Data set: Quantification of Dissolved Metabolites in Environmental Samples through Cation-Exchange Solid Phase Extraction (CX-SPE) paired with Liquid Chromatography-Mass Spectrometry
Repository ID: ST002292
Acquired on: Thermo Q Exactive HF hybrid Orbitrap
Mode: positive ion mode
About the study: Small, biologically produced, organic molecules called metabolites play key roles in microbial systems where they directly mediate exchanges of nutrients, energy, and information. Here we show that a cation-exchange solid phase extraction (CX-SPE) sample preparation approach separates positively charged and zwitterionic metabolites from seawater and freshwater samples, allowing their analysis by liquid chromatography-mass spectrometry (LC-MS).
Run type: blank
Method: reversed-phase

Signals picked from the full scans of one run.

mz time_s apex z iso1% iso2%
102.533 367 3.6e5 - - -
111.021 368 4.1e5 - - -
188.564 369 4.2e5 - - -
144.138 370 5.2e5 1 9 -
268.170 370 5.2e5 1 19 -
188.564 373 4.2e5 - - -
111.021 380 3.6e5 - - -
163.075 382 3.5e5 1 12 -
111.021 385 3.4e5 - - -
199.988 387 3.0e5 - - -
111.021 387 3.2e5 - - -
188.564 388 4.4e5 - - -
111.021 390 3.6e5 - - -
102.014 393 5.3e5 - - -
111.021 398 4.1e5 - - -
123.041 400 1.1e6 - - -
171.035 400 2.9e6 - - -
111.021 400 3.1e5 - - -
209.201 402 6.9e5 - - -
111.021 406 3.6e5 - - -
227.092 407 4.3e5 1 14 -
188.564 408 3.8e5 - - -
188.564 410 4.4e5 - - -
225.196 412 4.9e5 - - -
134.090 413 3.4e5 - - -
111.021 414 3.5e5 - - -
211.133 414 4.9e5 1 10 -
298.157 414 6.7e5 1 27 -
95.050 415 7.7e5 - - -
181.122 417 3.1e5 1 12 -
111.021 418 3.7e5 - - -
111.021 421 3.4e5 - - -
192.139 421 7.2e5 1 11 -
438.084 422 3.4e5 1 26 -
261.110 423 4.0e5 1 13 -
188.564 424 4.6e5 - - -
97.992 424 5.6e6 - - -
298.157 425 5.3e5 1 31 -
185.154 425 3.8e5 1 12 -
111.021 428 3.5e5 - - -
302.116 429 1.4e6 1 14 -
257.058 429 9.4e5 1 11 -
274.084 429 7.8e5 1 13 -
111.021 431 3.7e5 - - -
95.050 433 6.4e5 - - -
156.984 433 3.4e5 - - -
158.154 434 5.8e6 1 10 -
168.016 436 5.6e5 - - -
111.021 436 3.8e5 - - -
102.014 437 4.1e5 - - -
111.021 438 3.7e5 - - -
111.021 440 3.4e5 - - -
223.064 441 4.0e5 - - -
188.564 443 4.0e5 - - -
111.021 443 3.5e5 - - -
218.154 443 4.6e5 1 16 -
111.021 448 3.5e5 - - -
111.021 452 3.3e5 - - -
331.133 452 3.6e5 - - -
102.014 454 4.0e5 - - -
172.170 456 6.7e5 1 11 -
246.243 460 4.2e5 - - -
111.021 461 3.5e5 - - -
319.054 463 1.3e6 1 12 5
339.069 463 1.1e6 1 15 6
370.067 463 3.6e5 1 15 36
188.062 464 1.4e7 2 17 -
118.065 464 7.9e6 1 8 -
274.090 464 2.8e6 2 23 -
278.027 464 1.9e6 1 9 5
95.050 464 8.9e5 - - -
180.073 464 8.7e5 2 13 -
196.048 464 8.1e5 2 15 -
167.549 464 7.4e5 2 16 -
189.060 464 6.7e5 2 18 -
315.096 464 4.5e5 1 15 98
176.554 464 3.8e5 - - -
380.096 464 3.1e5 1 19 -
208.575 464 3.0e6 2 17 -
111.021 464 3.5e5 - - -
111.021 467 4.0e5 - - -
276.015 469 1.2e6 1 13 10
111.021 473 3.5e5 - - -
255.159 474 5.6e5 1 15 5
95.050 476 5.2e5 - - -
226.180 477 1.3e6 1 15 -
102.014 477 3.4e5 - - -
244.191 478 1.2e6 1 14 -
111.021 479 3.0e5 - - -
149.023 481 1.9e6 1 7 -
177.055 481 7.3e5 1 11 -
223.097 481 5.9e5 1 13 -
188.564 482 4.2e5 - - -
111.021 482 3.3e5 - - -
111.021 486 3.4e5 - - -
95.050 487 4.8e5 - - -
102.014 490 3.4e5 - - -
182.136 492 6.1e5 - - -
95.050 493 4.3e5 - - -
111.021 494 3.6e5 - - -
225.196 496 6.9e6 1 13 -
95.050 498 4.4e5 - - -
319.133 498 3.4e5 1 23 -
111.021 501 3.2e5 - - -
228.196 506 2.8e6 1 13 1
250.178 507 3.1e5 - - -
273.254 507 3.9e5 - - -
111.021 511 3.8e5 - - -
172.170 512 7.2e5 1 8 -
276.015 513 1.8e6 1 12 9
95.050 513 3.9e5 - - -
95.050 515 4.3e5 - - -
284.041 516 3.1e5 1 13 -
199.030 522 4.1e6 - - -
227.136 525 3.6e5 2 22 -
333.264 525 6.1e5 1 20 -
297.243 525 3.0e5 1 17 -
195.102 526 1.1e6 1 12 -
167.070 526 3.7e5 1 12 -
274.274 530 8.4e5 1 19 -
111.021 532 3.8e5 - - -
111.021 534 3.4e5 - - -
314.185 538 5.2e5 1 23 -
474.210 538 3.1e5 1 25 -
95.050 541 3.6e5 - - -
111.021 542 3.3e5 - - -
274.274 543 9.9e6 1 16 1
95.050 543 3.4e5 - - -
167.013 544 1.0e7 - - -
230.248 544 7.3e5 1 15 -
151.035 544 5.4e5 - - -
95.050 545 3.5e5 - - -
382.057 547 1.4e6 1 22 9
376.260 547 3.3e5 1 24 -
393.286 547 5.2e5 1 24 -
188.564 548 3.7e5 - - -
339.153 550 4.1e5 1 22 -
289.176 552 3.0e5 1 14 -
95.050 553 3.7e5 - - -
290.269 554 1.1e6 1 17 -
95.050 554 3.3e5 - - -
95.050 558 3.1e5 - - -
164.067 560 8.6e5 - - -
272.259 560 4.2e5 1 21 -
95.050 562 3.4e5 - - -
111.021 562 3.6e5 - - -
95.050 565 3.2e5 - - -
241.174 565 7.8e5 1 14 6
170.097 565 3.7e5 1 15 -
348.217 565 3.1e5 1 24 -
382.057 566 4.4e5 1 19 12
488.226 568 3.4e5 1 27 6
392.244 568 3.1e5 1 26 -
95.050 574 4.6e5 - - -
460.270 575 4.7e6 1 29 5
415.212 575 3.3e6 1 27 4
432.239 575 3.2e6 1 25 3
188.564 575 7.6e5 - - -
437.194 575 4.4e5 1 33 -
514.317 575 4.1e5 1 30 -
149.060 584 5.6e5 1 11 -
474.211 584 4.2e5 1 20 -
308.280 584 3.9e5 1 18 -
279.207 584 3.1e5 1 17 -
360.181 584 3.1e5 1 24 -
337.105 585 5.0e5 1 18 -
111.021 586 3.5e5 - - -
352.306 586 7.3e5 1 18 -
317.212 587 1.4e6 1 22 2
188.564 587 4.4e5 - - -
396.333 588 7.8e5 1 18 -
440.359 589 3.4e5 1 24 -
265.217 589 3.2e5 1 18 -
143.011 589 3.0e5 - - -
104.031 592 8.3e5 - - -
188.564 593 3.6e5 - - -
123.041 595 9.2e5 - - -
371.093 597 4.2e5 - - -
430.202 597 3.4e5 1 25 -
317.212 598 9.6e5 1 20 -
188.564 599 3.2e5 - - -
111.021 600 3.6e5 - - -
315.196 601 4.2e6 1 20 2
238.615 601 7.0e5 2 33 -
188.564 601 3.1e5 - - -
371.093 608 3.5e5 1 25 9
488.226 608 3.3e5 1 28 -
111.021 608 3.2e5 - - -
139.018 608 1.2e7 - - -
302.306 608 1.3e6 1 18 -
188.564 609 3.4e5 - - -
111.021 612 3.5e5 - - -
277.180 614 5.3e5 1 20 -
188.564 615 3.2e5 - - -
111.021 617 3.5e5 - - -
297.059 618 1.7e6 1 10 21
116.053 618 1.1e6 1 6 4
188.564 621 3.2e5 - - -
271.227 624 3.8e5 1 19 -
123.041 626 8.6e5 - - -
102.533 628 4.7e5 - - -
188.564 628 3.2e5 - - -
235.170 629 7.0e5 1 17 -
188.564 629 3.1e5 - - -
302.154 632 5.7e5 1 23 -
512.417 633 3.6e5 1 33 -
327.079 633 3.5e5 1 20 -
468.390 634 4.7e5 1 29 -
424.364 634 4.6e5 1 27 -
432.260 634 7.5e5 1 22 -
277.217 634 5.7e5 1 20 -
405.054 636 8.2e5 - - -
188.564 636 3.1e5 - - -
407.051 636 3.3e5 1 25 -
233.194 638 3.6e5 1 13 -
365.137 639 5.9e5 1 21 -
343.155 639 4.6e5 - - -
388.212 640 4.5e5 1 27 -
163.076 640 7.1e5 1 12 -
360.181 640 3.6e5 1 23 -
111.021 641 3.5e5 - - -
140.021 642 5.4e5 1 4 -
279.159 642 7.5e5 1 18 -
173.030 643 3.7e6 - - -
405.054 644 8.6e5 1 23 35
188.564 645 3.3e5 - - -
302.154 646 1.6e6 1 22 2
347.212 646 3.9e5 1 24 -
295.227 649 7.2e5 1 17 -
188.564 650 3.1e5 - - -
360.275 651 3.4e5 1 28 -
389.112 651 5.0e5 1 24 16
123.041 654 8.2e5 - - -
526.432 655 5.1e5 1 28 6
482.406 656 6.9e5 1 25 5
313.144 656 3.6e6 1 22 2
149.024 656 2.3e6 1 8 -
358.202 656 1.8e6 1 23 2
335.126 656 7.8e5 1 22 -
91.055 656 7.2e5 1 9 3
438.380 657 7.9e5 1 24 -
283.264 658 4.0e5 1 20 -
394.353 658 6.2e5 1 24 -
350.327 659 3.0e5 1 23 -
94.046 662 9.8e5 - - -
252.139 662 1.2e6 2 27 -
111.021 664 3.9e5 - - -
306.291 671 6.7e5 1 22 -
111.021 671 3.6e5 - - -
306.291 679 1.5e6 1 19 2
390.286 680 5.5e5 1 16 -
408.369 680 3.1e5 1 22 -
303.232 683 3.6e5 1 21 -
327.253 683 3.8e5 1 19 -
111.021 684 3.9e5 - - -
123.041 684 8.1e5 - - -
188.564 686 3.3e5 - - -
246.659 690 3.4e5 2 26 -
102.536 692 2.6e6 - - -
188.564 693 3.1e5 - - -
256.264 696 3.5e5 1 16 -
102.034 699 3.0e7 - - -
270.279 702 3.7e5 1 16 -
256.264 702 3.1e5 1 18 -
111.021 703 3.9e5 - - -
123.041 704 7.8e5 1 4 -
111.021 706 3.7e5 - - -
111.021 707 3.6e5 - - -
480.158 708 3.0e5 1 25 21
283.264 710 3.8e5 1 19 -
111.021 711 3.8e5 - - -
420.333 714 1.4e6 1 22 3
425.288 714 1.2e6 1 22 4
123.041 717 7.1e5 - - -
111.021 717 4.0e5 - - -
123.046 718 3.4e5 - - -
188.564 718 3.1e5 - - -
383.265 720 4.8e5 1 21 -
409.265 721 3.1e5 1 22 -
188.564 721 3.5e5 - - -
406.217 725 5.5e5 1 26 -
260.675 727 3.9e5 2 22 -
240.162 727 3.3e5 2 24 -
271.275 735 3.7e5 1 16 -
451.275 736 5.1e5 1 32 7
382.311 736 2.7e6 1 27 4
406.217 736 2.0e6 1 29 5
188.564 737 3.0e5 - - -
284.295 738 2.0e6 1 17 1
151.035 740 3.8e5 - - -
110.522 740 3.5e5 - - -
151.035 743 4.1e5 1 7 -
310.311 743 4.0e5 1 20 -
111.021 749 4.8e5 - - -
554.177 752 4.0e5 1 36 27
310.311 752 3.0e6 1 19 2
411.297 755 3.8e5 1 26 -
111.021 757 4.9e5 - - -
384.327 757 4.1e5 1 28 -
111.021 760 4.6e5 - - -
395.277 762 3.1e5 1 25 -
244.191 763 3.0e5 1 14 -
110.020 763 3.9e6 - - -
228.196 763 6.5e5 1 15 -
338.342 763 8.0e5 1 24 -
336.327 766 5.3e5 1 22 -
122.547 766 1.8e7 - - -
111.021 770 4.9e5 - - -
111.021 775 5.4e5 - - -
312.327 776 9.4e5 1 20 2
338.342 777 2.1e6 1 24 2
124.544 782 5.1e5 - - -
111.021 783 5.0e5 - - -
338.342 785 4.3e7 1 25 2
111.040 785 2.9e6 - - -
250.188 785 1.4e6 2 29 -
196.017 785 3.9e5 - - -
675.677 785 6.2e5 1 43 14
321.316 785 4.0e5 1 21 -
229.675 785 5.8e5 2 35 -
208.040 786 3.3e6 - - -
391.285 786 6.4e5 1 28 -
180.045 786 2.6e6 1 6 1
628.196 789 3.0e5 1 46 32
364.358 791 1.1e6 1 25 3
111.021 794 5.4e5 - - -
123.049 798 2.1e6 - - -
198.011 806 7.9e5 - - -
366.374 808 9.7e5 1 23 4
340.358 810 6.3e5 1 22 -
158.003 811 9.4e5 - - -
92.038 811 7.3e5 - - -
366.374 815 8.2e5 1 24 -
111.021 820 6.0e5 - - -
531.409 832 7.6e5 1 33 5
111.021 841 6.3e5 - - -
536.166 856 8.8e5 1 39 28
537.536 865 1.2e6 1 36 8
532.440 877 6.1e6 1 33 5
515.414 877 3.4e6 1 31 5
537.396 877 2.8e6 1 32 5
560.472 877 1.7e6 1 33 6
614.519 877 3.9e5 1 43 7
318.211 877 3.2e5 2 36 -
512.505 878 9.5e5 1 36 -
610.185 883 7.9e5 1 48 34
111.021 884 6.6e5 - - -
565.568 886 1.1e6 1 37 9
131.534 890 5.1e5 - - -
663.455 892 1.2e6 1 46 11
680.481 892 9.4e5 1 48 11
708.513 892 6.3e5 1 47 11
684.204 907 3.7e5 1 57 47
540.536 913 8.7e5 1 37 7
647.460 918 4.6e5 1 44 13
101.116 934 3.2e5 - - -
111.021 935 5.0e5 - - -
107.050 935 4.8e5 - - -
100.113 952 4.5e6 - - -
171.149 1032 1.1e6 - - -
260.150 1032 3.2e5 - - -
144.982 1069 5.6e5 - - -
282.131 1069 5.1e5 - - -
276.015 1069 4.1e5 - - -
226.200 1069 3.7e5 - - -
225.196 1072 2.6e6 - - -
94.066 1073 4.6e5 - - -
122.097 1073 3.8e5 - - -
111.092 1078 2.8e7 - - -
151.098 1078 4.0e6 1 8 -
128.118 1078 2.7e6 - - -
113.108 1078 2.5e6 - - -
138.103 1078 2.3e6 - - -
165.114 1078 2.2e6 1 11 -
150.103 1078 2.1e6 - - -
152.118 1078 1.1e6 - - -
190.109 1078 1.0e6 - - -
166.134 1078 7.1e5 - - -
129.102 1078 6.5e5 - - -
114.092 1078 6.0e5 - - -
123.092 1078 4.8e5 - - -
204.125 1078 4.4e5 - - -
144.077 1078 4.4e5 - - -
220.156 1078 4.1e5 - - -
156.113 1078 3.9e5 - - -
137.107 1078 3.8e5 - - -
127.123 1078 3.6e5 - - -
142.134 1078 3.6e5 - - -
182.129 1078 3.6e5 - - -
173.082 1078 3.4e5 - - -
183.124 1078 3.0e5 - - -
165.983 1079 1.0e6 - - -
182.985 1079 5.9e5 - - -
178.991 1079 5.2e5 - - -
